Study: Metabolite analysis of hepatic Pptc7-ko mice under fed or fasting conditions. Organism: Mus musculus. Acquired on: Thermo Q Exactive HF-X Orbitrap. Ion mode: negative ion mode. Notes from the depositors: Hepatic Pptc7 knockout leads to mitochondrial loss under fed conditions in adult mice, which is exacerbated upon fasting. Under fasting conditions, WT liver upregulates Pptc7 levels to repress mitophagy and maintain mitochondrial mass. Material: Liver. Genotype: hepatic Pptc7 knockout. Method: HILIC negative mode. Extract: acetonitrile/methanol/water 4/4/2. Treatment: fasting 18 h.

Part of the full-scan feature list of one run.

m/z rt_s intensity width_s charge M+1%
141.123 890 5.6e5 5 - -
140.985 890 1.2e6 10 - -
154.965 890 7.6e5 41 - -
172.915 890 6.4e5 29 - -
140.907 891 6.1e5 5 - -
154.876 891 1.3e6 7 - -
172.809 891 1.1e6 7 - -
295.920 891 9.5e5 426 - -
232.694 891 6.1e5 7 - -
396.865 892 7.1e5 251 - -
88.039 892 5.5e5 63 - -
74.024 893 8.1e5 151 - -
101.023 893 6.1e5 112 - -
84.950 894 1.6e6 40 - -
136.935 897 5.5e5 6 - -
154.876 898 1.4e6 8 - -
172.810 898 1.2e6 4 - -
155.128 898 7.0e5 3 - -
154.967 898 6.8e5 8 - -
232.693 898 6.4e5 8 - -
140.907 898 6.6e5 8 - -
173.107 898 6.4e5 3 - -
172.917 898 6.0e5 15 - -
96.969 899 1.7e6 6 - -
136.990 900 2.2e6 14 - -
124.006 900 1.1e6 58 - -
155.036 903 7.2e5 27 - -
96.969 904 1.8e6 3 - -
103.039 904 1.5e6 38 - -
76.969 904 9.6e5 9 - -
116.928 904 7.0e5 133 - -
120.037 905 9.4e5 38 - -
91.029 905 1.1e6 7 - -
136.990 909 2.3e6 7 - -
96.969 909 1.7e6 3 - -
172.999 909 6.1e5 19 - -
96.969 912 1.7e6 2 - -
214.968 912 9.4e5 496 - -
136.990 913 2.3e6 13 - -
76.969 915 1.0e6 11 - -
140.985 917 1.1e6 5 - -
373.864 919 1.2e6 346 - -
287.911 919 9.4e5 433 - -
154.965 919 7.3e5 6 - -
172.915 919 6.6e5 13 - -
173.103 920 8.2e5 9 - -
136.935 920 5.7e5 24 - -
234.983 922 6.1e5 405 - -
156.943 923 1.1e6 455 - -
155.125 927 7.2e5 6 - -
96.969 927 1.5e6 7 - -
96.969 931 1.6e6 10 - -
84.950 931 1.5e6 8 - -
91.029 931 1.1e6 3 - -
76.969 931 1.1e6 11 - -
130.956 931 8.9e5 300 - -
451.875 931 8.6e5 291 - -
412.825 931 3.7e6 359 - -
336.899 931 2.1e6 500 - -
364.889 931 1.6e6 427 1 24
116.024 931 1.2e6 106 1 9
154.875 931 1.1e6 2 - -
547.863 931 1.0e6 274 - -
172.809 931 9.6e5 3 - -
471.882 931 6.9e5 227 - -
103.039 934 1.4e6 16 - -
140.985 937 1.1e6 11 - -
84.950 937 1.5e6 13 - -
91.029 937 1.2e6 10 1 7
155.038 937 6.6e5 5 - -
101.023 937 6.2e5 54 - -
173.000 942 5.9e5 9 - -
136.990 944 2.5e6 29 - -
91.029 945 1.1e6 4 - -
366.886 947 8.1e5 411 - -
84.950 949 1.4e6 14 - -
155.125 949 1.6e6 2 - -
173.103 949 1.3e6 2 - -
233.153 949 7.6e5 2 - -
141.124 949 7.0e5 3 - -
154.964 950 7.4e5 12 - -
172.914 950 6.1e5 13 - -
96.969 951 1.6e6 21 - -
373.897 951 1.5e6 386 - -
91.029 952 1.1e6 9 - -
136.935 952 5.9e5 6 - -
103.039 953 1.6e6 43 - -
140.985 954 1.3e6 15 - -
154.966 954 7.8e5 12 - -
172.916 954 6.3e5 12 - -
315.927 955 2.8e6 528 - -
352.857 955 1.9e6 402 - -
491.801 955 8.7e5 198 - -
610.790 955 6.4e5 164 - -
237.950 957 1.5e6 547 - -
120.037 960 1.1e6 62 - -
136.990 961 2.3e6 14 - -
155.037 961 7.6e5 11 - -
173.000 961 5.7e5 11 - -
96.969 964 1.3e6 126 - -
91.029 964 1.1e6 10 1 8
154.967 964 7.6e5 3 - -
295.887 964 7.4e5 316 - -
553.765 964 6.0e5 93 - -
155.038 969 6.6e5 6 - -
95.979 971 1.3e6 10 - -
155.946 971 1.8e6 462 - -
84.950 973 1.5e6 17 - -
124.006 973 9.9e5 55 - -
76.969 975 1.1e6 24 - -
233.978 976 2.6e6 497 - -
136.990 976 2.5e6 16 - -
274.880 976 1.3e6 453 - -
433.831 976 6.9e5 125 - -
210.931 976 4.4e6 483 - -
136.935 977 6.4e5 29 - -
236.953 979 2.0e6 528 - -
91.029 980 1.2e6 17 - -
140.985 980 1.4e6 20 - -
155.128 980 6.5e5 8 - -
630.744 982 1.3e6 186 1 35
450.843 982 9.0e5 205 - -
490.802 983 2.2e6 330 - -
155.037 983 8.0e5 14 - -
492.799 983 7.5e5 67 - -
173.000 983 6.4e5 14 - -
448.846 983 3.4e6 378 - -
469.885 983 3.2e6 405 - -
552.767 983 1.6e6 332 - -
84.950 983 1.6e6 26 - -
95.979 983 1.3e6 58 - -
172.917 983 6.7e5 16 - -
214.913 983 5.8e5 11 - -
136.935 985 5.7e5 3 - -
294.888 987 4.7e6 436 - -
550.769 987 4.5e6 316 - -
393.904 987 1.6e6 449 - -
629.746 987 1.3e6 179 - -
209.934 987 1.2e6 449 - -
413.824 987 1.2e6 305 - -
196.902 987 6.0e5 424 - -
294.942 988 1.6e6 451 - -
155.036 988 8.2e5 83 - -
91.029 990 1.1e6 4 - -
103.039 991 1.3e6 13 - -
154.875 993 2.1e6 6 - -
155.125 993 1.9e6 3 - -
172.809 993 1.7e6 5 - -
173.103 993 1.5e6 3 - -
140.907 993 9.9e5 4 - -
232.693 993 9.0e5 6 - -
141.123 993 8.6e5 4 - -
233.152 993 7.8e5 3 - -
136.935 993 6.1e5 8 - -
91.029 996 1.1e6 7 - -
288.909 997 2.4e6 461 - -
234.928 997 1.8e6 457 - -
112.985 997 5.9e5 81 - -
140.985 998 1.1e6 2 - -
432.832 999 3.0e6 371 - -
76.969 1001 1.2e6 6 - -
120.037 1002 9.8e5 53 - -
155.125 1005 1.2e6 3 - -
173.103 1005 1.1e6 3 - -
155.037 1006 7.8e5 10 - -
76.969 1006 9.3e5 3 - -
140.985 1008 1.2e6 6 - -
154.966 1008 8.4e5 29 - -
172.915 1008 7.1e5 22 - -
91.029 1009 1.1e6 15 - -
174.961 1010 2.2e6 518 - -
84.950 1011 1.5e6 16 - -
155.037 1011 7.8e5 7 - -
124.001 1011 6.8e5 57 - -
76.969 1013 1.0e6 7 - -
335.902 1013 6.1e5 394 - -
155.125 1015 1.3e6 3 - -
173.103 1015 1.0e6 3 - -
233.153 1015 5.8e5 7 - -
141.124 1015 5.8e5 3 - -
293.945 1017 2.3e6 486 - -
140.985 1017 1.3e6 15 - -
136.935 1017 5.6e5 14 - -
91.029 1019 1.2e6 19 1 8
127.000 1019 9.0e5 515 - -
172.917 1020 6.7e5 18 - -
124.006 1022 9.2e5 64 - -
689.713 1022 5.7e5 80 - -
136.990 1023 2.5e6 28 - -
154.875 1024 1.5e6 6 - -
155.125 1024 1.2e6 6 - -
172.809 1024 1.2e6 6 - -
173.103 1024 1.0e6 6 - -
232.693 1024 6.9e5 6 - -
140.907 1024 6.8e5 6 - -
141.123 1024 5.9e5 6 - -
233.153 1024 5.6e5 8 - -
414.821 1026 9.3e5 196 - -
84.950 1028 1.4e6 8 - -
76.969 1028 9.5e5 15 - -
